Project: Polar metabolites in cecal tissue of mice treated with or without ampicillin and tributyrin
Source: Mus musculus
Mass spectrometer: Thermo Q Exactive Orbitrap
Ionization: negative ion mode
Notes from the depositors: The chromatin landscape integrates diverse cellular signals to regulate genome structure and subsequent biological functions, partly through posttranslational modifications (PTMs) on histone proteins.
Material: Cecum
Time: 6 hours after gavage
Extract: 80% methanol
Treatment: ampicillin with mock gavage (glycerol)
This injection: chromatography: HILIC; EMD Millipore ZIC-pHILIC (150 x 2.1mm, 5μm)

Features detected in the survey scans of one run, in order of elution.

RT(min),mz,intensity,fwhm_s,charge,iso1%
2.32,670.482,1.4e5,9,-,-
2.32,730.479,7.3e4,14,-,-
2.34,299.259,3.7e5,21,1,18
2.34,269.139,3.2e5,11,1,18
2.34,223.170,2.6e5,11,-,-
2.34,213.186,1.1e5,12,-,-
2.34,111.009,8.0e4,48,-,-
2.34,241.039,7.5e4,11,-,-
2.34,72.993,7.2e4,18,-,-
2.34,221.155,6.1e4,9,-,-
2.34,232.171,5.6e4,11,-,-
2.34,220.084,5.5e4,7,-,-
2.35,810.565,4.2e5,21,-,-
2.35,698.486,3.9e5,28,-,-
2.35,786.566,3.5e5,20,1,58
2.35,817.579,3.0e5,21,-,-
2.35,759.575,9.4e4,23,-,-
2.35,756.521,8.8e4,7,-,-
2.35,754.504,8.1e4,7,-,-
2.37,241.181,1.5e5,11,-,-
2.37,257.176,1.4e5,14,-,-
2.37,299.202,7.5e4,11,-,-
2.37,274.112,5.1e4,9,-,-
2.38,790.598,3.7e5,18,-,-
2.38,511.305,2.6e5,13,-,-
2.38,799.533,1.8e5,14,-,-
2.38,533.289,1.4e5,9,-,-
2.38,809.554,6.9e4,7,-,-
2.40,239.165,4.2e5,11,1,13
2.40,145.052,2.2e5,7,-,-
2.40,226.181,1.4e5,14,-,-
2.40,61.008,1.3e5,20,-,-
2.40,118.041,1.1e5,9,-,-
2.40,211.046,9.4e4,11,-,-
2.40,148.052,7.9e4,7,-,-
2.40,113.061,7.5e4,14,-,-
2.40,138.067,7.5e4,25,-,-
2.40,122.036,6.8e4,7,-,-
2.40,163.063,5.9e4,5,-,-
2.40,272.187,5.6e4,11,-,-
2.40,258.153,5.4e4,11,-,-
2.40,108.057,5.1e4,9,-,-
2.40,93.010,4.9e4,13,-,-
2.41,816.577,4.6e5,27,-,-
2.41,849.549,1.6e5,29,-,-
2.41,531.273,1.5e5,16,-,-
2.41,814.526,9.8e4,13,-,-
2.41,621.438,8.1e4,20,-,-
2.41,758.535,6.3e4,14,-,-
2.43,99.045,1.5e5,20,-,-
2.43,237.150,1.2e5,9,-,-
2.43,166.082,6.1e4,46,-,-
2.43,272.231,5.0e4,13,-,-
2.44,471.333,5.1e5,14,1,24
2.44,669.451,8.4e4,25,-,-
2.46,195.139,2.0e5,11,1,13
2.46,215.165,1.1e5,11,-,-
2.46,233.097,6.5e4,7,-,-
2.47,869.558,3.1e5,13,-,-
2.47,524.278,1.9e5,16,1,34
2.47,757.559,1.7e5,32,-,-
2.47,442.191,1.5e5,13,-,-
2.47,560.335,6.0e4,9,-,-
2.47,501.416,5.8e4,7,-,-
2.49,244.138,1.3e5,11,-,-
2.49,60.978,1.3e5,14,-,-
2.49,249.150,8.7e4,13,-,-
2.50,495.279,1.3e5,14,-,-
2.50,674.484,1.2e5,27,-,-
2.52,213.150,3.8e5,11,1,11
2.52,169.087,1.4e5,14,-,-
2.52,185.118,8.4e4,9,-,-
2.52,193.123,6.9e4,9,-,-
2.52,207.070,6.8e4,9,-,-
2.53,593.370,3.5e5,16,1,39
2.53,699.493,3.3e5,31,1,56
2.53,871.534,3.1e5,16,1,56
2.53,484.276,2.4e5,14,-,-
2.53,607.386,1.6e5,20,-,-
2.53,592.867,1.2e5,14,-,-
2.53,830.496,8.3e4,13,-,-
2.53,823.531,7.3e4,13,-,-
2.53,481.257,7.2e4,11,-,-
2.55,256.101,1.5e5,9,-,-
2.55,107.025,1.1e5,38,-,-
2.55,157.052,9.8e4,7,-,-
2.55,108.057,9.1e4,13,-,-
2.55,122.036,9.0e4,29,-,-
2.55,134.073,8.7e4,11,-,-
2.55,131.036,8.1e4,11,-,-
2.55,186.079,6.1e4,9,-,-
2.56,847.535,2.4e5,18,-,-
2.56,593.873,1.1e5,13,-,-
2.56,465.287,9.4e4,11,-,-
2.56,732.565,9.0e4,16,-,-
2.58,236.079,1.5e5,9,1,18
2.58,72.976,1.3e5,7,-,-
2.58,68.014,1.2e5,27,-,-
2.58,211.134,9.3e4,11,-,-
2.58,188.112,6.6e4,11,-,-
2.58,387.025,5.2e4,11,-,-
2.59,806.499,2.8e5,22,-,-
2.59,710.426,1.2e5,20,-,-
2.59,478.294,1.0e5,14,-,-
2.59,794.567,1.0e5,14,-,-
2.59,821.519,9.1e4,20,-,-
2.59,780.592,7.8e4,18,-,-
2.59,845.518,6.5e4,11,-,-
2.59,697.292,6.4e4,16,-,-
2.59,853.645,6.4e4,18,-,-
2.59,479.161,6.4e4,13,-,-
2.59,720.446,4.9e4,9,-,-
2.61,253.145,2.3e5,13,1,18
2.61,349.003,2.0e5,13,1,18
2.61,173.118,2.0e5,9,-,-
2.61,313.239,9.7e4,22,1,22
2.61,315.254,7.0e4,13,-,-
2.61,249.032,6.5e4,7,-,-
2.61,169.124,6.4e4,20,-,-
2.62,694.431,2.6e5,20,1,32
2.62,782.499,2.0e5,22,-,-
2.62,805.491,1.8e5,11,-,-
2.62,759.501,1.6e5,16,-,-
2.62,842.592,1.4e5,20,-,-
2.62,856.663,1.3e5,20,-,-
2.62,477.283,5.9e4,7,-,-
2.62,606.379,5.0e4,16,-,-
2.64,60.978,9.0e4,7,-,-
2.64,215.129,6.4e4,14,-,-
2.65,761.517,4.7e5,22,-,-
2.65,637.396,1.8e5,22,1,52
2.65,774.586,8.2e4,13,-,-
2.65,829.490,7.7e4,13,-,-
2.65,484.238,6.2e4,16,-,-
2.65,521.312,5.7e4,9,-,-
2.65,792.599,4.9e4,11,-,-
2.67,202.054,1.8e5,7,-,-
2.67,152.035,7.7e4,11,-,-
2.68,758.498,3.3e5,20,-,-
2.68,648.425,2.1e5,18,-,-
2.68,529.284,1.1e5,13,-,-
2.68,623.381,9.9e4,14,1,63
2.68,744.519,9.5e4,13,-,-
2.68,783.502,9.1e4,18,-,-
2.68,727.460,5.9e4,13,-,-
2.68,631.278,5.6e4,11,-,-
2.70,187.134,1.3e5,11,-,-
2.70,260.107,1.2e5,11,-,-
2.70,87.045,9.1e4,52,-,-
2.70,135.045,8.0e4,11,-,-
2.71,857.675,1.7e5,18,-,-
2.71,642.487,1.7e5,14,1,44
2.71,487.328,1.6e5,16,1,38
2.71,639.412,1.5e5,14,-,-
2.71,494.259,1.2e5,11,-,-
2.71,675.486,8.7e4,9,-,-
2.71,801.612,7.8e4,18,-,-
2.73,221.082,4.1e5,7,1,17
2.73,206.028,1.2e5,9,-,-
2.73,347.071,9.5e4,9,-,-
2.73,136.017,6.8e4,9,-,-
2.73,93.010,5.6e4,14,-,-
2.73,338.198,5.3e4,22,-,-
2.74,775.598,3.8e5,18,1,38
2.74,855.659,2.4e5,22,-,-
2.74,791.599,1.4e5,31,-,-
2.74,726.458,1.2e5,18,-,-
2.74,649.429,8.1e4,14,-,-
2.74,492.243,6.9e4,7,-,-
2.74,698.426,5.9e4,13,-,-
2.74,463.343,5.0e4,13,-,-
2.76,109.041,4.6e5,50,1,5
2.76,144.046,2.5e5,9,-,-
2.76,91.030,2.3e5,30,-,-
2.76,274.124,1.8e5,11,1,19
2.76,155.108,1.8e5,13,-,-
2.76,134.036,1.6e5,38,-,-
2.76,133.052,1.4e5,14,-,-
2.76,143.071,1.2e5,16,-,-
2.76,144.992,9.8e4,9,-,-
2.76,220.101,9.7e4,9,-,-
2.76,96.057,8.0e4,12,-,-
2.76,69.009,7.1e4,9,-,-
2.77,761.547,2.5e5,14,1,45
2.77,773.582,2.5e5,18,-,-
2.77,575.360,2.4e5,14,1,43
2.77,687.544,2.2e5,16,-,-
2.77,733.550,1.9e5,11,1,34
2.77,455.317,1.5e5,13,-,-
2.77,687.333,8.7e4,11,1,50
2.77,603.354,8.3e4,14,-,-
2.77,583.257,8.0e4,7,-,-
2.77,638.369,7.5e4,7,-,-
2.77,666.400,6.9e4,13,-,-
2.77,573.344,4.9e4,9,-,-
2.79,253.108,4.1e5,9,-,-
2.79,187.098,3.5e5,9,-,-
2.79,169.087,2.3e5,9,-,-
2.79,118.030,9.9e4,9,-,-
2.79,200.093,8.3e4,11,-,-
2.79,134.895,7.8e4,13,-,-
2.80,719.536,2.6e5,14,1,47
2.80,652.457,2.0e5,20,-,-
2.80,528.274,1.7e5,7,-,-
2.80,735.531,1.2e5,9,-,-
2.80,506.289,9.6e4,9,-,-
2.80,781.570,7.7e4,7,-,-
2.80,619.349,7.4e4,9,-,-
2.80,620.393,7.4e4,9,-,-
2.80,636.421,6.6e4,7,-,-
2.82,380.129,4.3e5,7,-,-
2.82,258.117,3.3e5,18,-,-
2.82,220.062,2.7e5,9,-,-
2.82,333.008,1.6e5,9,-,-
2.82,202.091,1.1e5,7,-,-
2.82,114.936,1.0e5,32,-,-
2.82,177.092,1.0e5,7,-,-
2.82,395.165,1.0e5,7,-,-
2.82,168.067,5.7e4,43,-,-
2.83,624.425,3.7e5,12,1,35
2.83,496.274,2.7e5,9,-,-
2.83,601.178,2.5e5,11,-,-
2.83,640.419,1.5e5,12,-,-
2.83,819.519,1.5e5,25,-,-
2.83,475.267,1.3e5,9,-,-
2.83,612.388,1.2e5,11,-,-
2.83,607.422,1.0e5,7,-,-
2.85,168.030,4.4e5,7,-,-
2.85,329.190,4.0e5,7,1,14
2.85,159.103,3.6e5,12,1,10
2.85,249.078,3.4e5,7,2,19
2.85,255.088,3.3e5,9,2,30
2.85,141.092,3.2e5,7,-,-
2.85,127.113,3.0e5,5,-,-
2.85,171.057,2.3e5,9,-,-
2.85,329.234,2.1e5,12,1,26
2.85,164.021,2.1e5,9,-,-
2.85,173.118,1.7e5,7,-,-
2.85,279.614,1.5e5,7,-,-
2.85,302.599,1.3e5,7,-,-
2.85,327.218,1.3e5,11,-,-
2.85,383.244,1.2e5,7,-,-
2.85,246.092,1.0e5,7,-,-
2.85,185.118,1.0e5,11,-,-
2.85,201.113,9.7e4,18,-,-
2.85,243.172,9.1e4,7,-,-
2.85,262.124,8.7e4,9,-,-
2.85,351.218,8.6e4,12,-,-
2.85,331.249,8.6e4,7,-,-
2.85,269.140,7.9e4,20,-,-
2.85,211.098,7.8e4,7,-,-
2.85,329.176,7.4e4,5,-,-
2.85,199.134,7.2e4,18,-,-
2.85,153.092,6.0e4,9,-,-
2.85,274.112,5.8e4,5,-,-
2.85,227.129,5.4e4,9,-,-
2.85,437.268,5.2e4,11,-,-
2.85,238.109,5.0e4,12,-,-
2.86,604.326,5.1e5,9,1,48
2.86,592.362,4.8e5,7,-,-
2.86,460.284,4.3e5,7,1,24
2.86,594.378,4.2e5,7,-,-
2.86,582.377,4.1e5,7,1,39
2.86,586.317,4.1e5,9,-,-
2.86,522.357,3.9e5,11,1,41
2.86,595.384,3.9e5,9,-,-
2.86,633.401,3.9e5,9,-,-
2.86,607.349,3.8e5,9,-,-
2.86,468.249,3.5e5,7,-,-
2.86,554.381,3.4e5,7,-,-
2.86,492.310,2.5e5,9,-,-
2.86,552.368,2.5e5,9,-,-
2.86,608.356,2.5e5,9,-,-
2.86,663.267,2.5e5,7,-,-
2.86,593.407,2.2e5,7,-,-
2.86,621.364,2.0e5,7,-,-
2.86,614.348,1.9e5,7,-,-
2.86,531.300,1.8e5,9,-,-
2.86,471.312,1.8e5,9,-,-
2.86,625.359,1.8e5,9,-,-
2.86,578.309,1.8e5,7,-,-
2.86,638.440,1.8e5,5,-,-
2.86,511.328,1.7e5,9,-,-
2.86,606.341,1.7e5,11,-,-
2.86,628.326,1.7e5,11,-,-
2.86,461.267,1.5e5,9,-,-
2.86,678.399,1.4e5,11,-,-
2.86,487.307,1.3e5,11,-,-
2.86,488.314,1.3e5,5,-,-
2.86,751.434,1.3e5,7,-,-
2.86,518.324,1.2e5,7,-,-
2.86,623.344,1.1e5,7,-,-
2.86,539.358,1.0e5,5,-,-
2.86,635.381,9.8e4,9,-,-
2.88,304.113,5.0e5,7,-,-
2.88,436.284,4.6e5,7,1,22
2.88,154.087,4.5e5,7,-,-
2.88,138.020,4.4e5,7,-,-
2.88,202.109,4.3e5,7,1,10
2.88,225.017,3.7e5,5,-,-
2.88,182.046,3.3e5,7,-,-
2.88,172.098,3.2e5,7,-,-
2.88,157.087,3.1e5,7,-,-
2.88,409.236,3.1e5,9,1,23
2.88,328.162,3.0e5,7,2,50
2.88,68.996,3.0e5,7,-,-
2.88,269.046,2.9e5,9,-,-
2.88,391.286,2.6e5,7,-,-
2.88,131.071,2.6e5,5,-,-
2.88,311.223,2.4e5,7,-,-
2.88,375.185,2.4e5,7,-,-
2.88,91.022,2.3e5,11,-,-
2.88,175.098,2.3e5,7,-,-
2.88,297.134,2.2e5,7,-,-
2.88,101.061,2.2e5,7,-,-
2.88,343.140,2.1e5,7,-,-
2.88,270.125,2.1e5,7,1,22
2.88,343.213,2.1e5,9,-,-
2.88,207.012,2.1e5,5,-,-
2.88,261.134,2.0e5,7,-,-
2.88,214.145,1.9e5,7,-,-
2.88,216.070,1.9e5,5,-,-
2.88,204.124,1.9e5,7,-,-
2.88,287.612,1.8e5,7,-,-
2.88,215.093,1.8e5,7,-,-
2.88,173.082,1.8e5,7,-,-
2.88,280.123,1.8e5,7,-,-
2.88,360.239,1.8e5,5,-,-
2.88,72.977,1.8e5,11,-,-
2.88,185.082,1.7e5,7,-,-
2.88,322.123,1.6e5,5,-,-
2.88,189.113,1.6e5,7,-,-
2.88,233.039,1.5e5,5,-,-
2.88,234.064,1.4e5,7,-,-
2.88,202.055,1.4e5,7,-,-
2.88,407.281,1.3e5,7,-,-
2.88,149.061,1.3e5,5,-,-
2.88,190.054,1.3e5,5,-,-
2.88,159.066,1.3e5,11,-,-
2.88,155.072,1.3e5,9,-,-
2.88,127.077,1.3e5,7,-,-
2.88,110.025,1.2e5,9,-,-
2.88,217.108,1.1e5,7,-,-
2.88,199.098,1.1e5,9,-,-
2.88,61.008,1.1e5,9,-,-
2.88,171.067,1.1e5,20,-,-
2.88,206.082,1.0e5,7,-,-
2.88,200.129,1.0e5,7,-,-
2.88,315.189,9.8e4,7,-,-
2.88,285.207,9.8e4,7,-,-
2.88,377.198,9.8e4,7,-,-
2.88,201.077,9.6e4,9,-,-
2.88,275.150,9.5e4,5,-,-
2.88,186.078,9.4e4,11,-,-
2.88,314.115,9.2e4,5,-,-
2.88,183.103,8.9e4,7,-,-
2.88,203.093,8.7e4,7,-,-
2.88,393.195,8.7e4,5,-,-
2.88,236.093,8.2e4,7,-,-
2.88,152.072,8.1e4,7,-,-
2.88,273.128,8.1e4,7,-,-
2.88,243.124,8.0e4,12,-,-
2.88,369.228,7.9e4,7,-,-
2.88,203.129,7.6e4,7,-,-
2.88,259.119,7.4e4,16,-,-
2.88,213.077,7.1e4,9,-,-
2.88,187.061,7.1e4,9,-,-
2.88,162.023,7.0e4,9,-,-
2.88,353.234,6.9e4,7,-,-
2.88,140.072,6.6e4,7,-,-
2.88,186.114,6.5e4,38,-,-
2.88,345.228,6.4e4,5,-,-
2.88,229.108,6.3e4,9,-,-
2.88,325.202,6.3e4,7,-,-
2.88,216.124,6.1e4,5,-,-
2.88,213.113,5.9e4,14,-,-
2.88,435.252,5.7e4,9,-,-
2.88,227.092,5.5e4,11,-,-
2.88,233.103,5.5e4,9,-,-
2.88,255.124,5.4e4,7,-,-
2.88,214.109,5.3e4,9,-,-
2.88,285.126,5.2e4,7,-,-
2.88,229.145,5.1e4,7,-,-
2.88,99.082,5.0e4,5,-,-
2.89,497.168,4.7e5,7,-,-
2.89,665.283,4.7e5,7,-,-
2.89,609.366,4.3e5,9,-,-
2.89,530.280,4.1e5,7,1,41
2.89,482.121,3.9e5,9,-,-
2.89,871.467,3.8e5,7,-,-
2.89,562.317,3.4e5,7,1,38
2.89,598.374,3.4e5,9,-,-
2.89,438.272,3.4e5,11,-,-
2.89,450.299,3.3e5,7,-,-
2.89,449.327,3.3e5,9,-,-
2.89,793.439,3.2e5,9,1,62
2.89,561.252,3.1e5,7,-,-
2.89,645.305,3.0e5,7,-,-
2.89,520.269,3.0e5,9,-,-
2.89,647.322,2.6e5,7,-,-
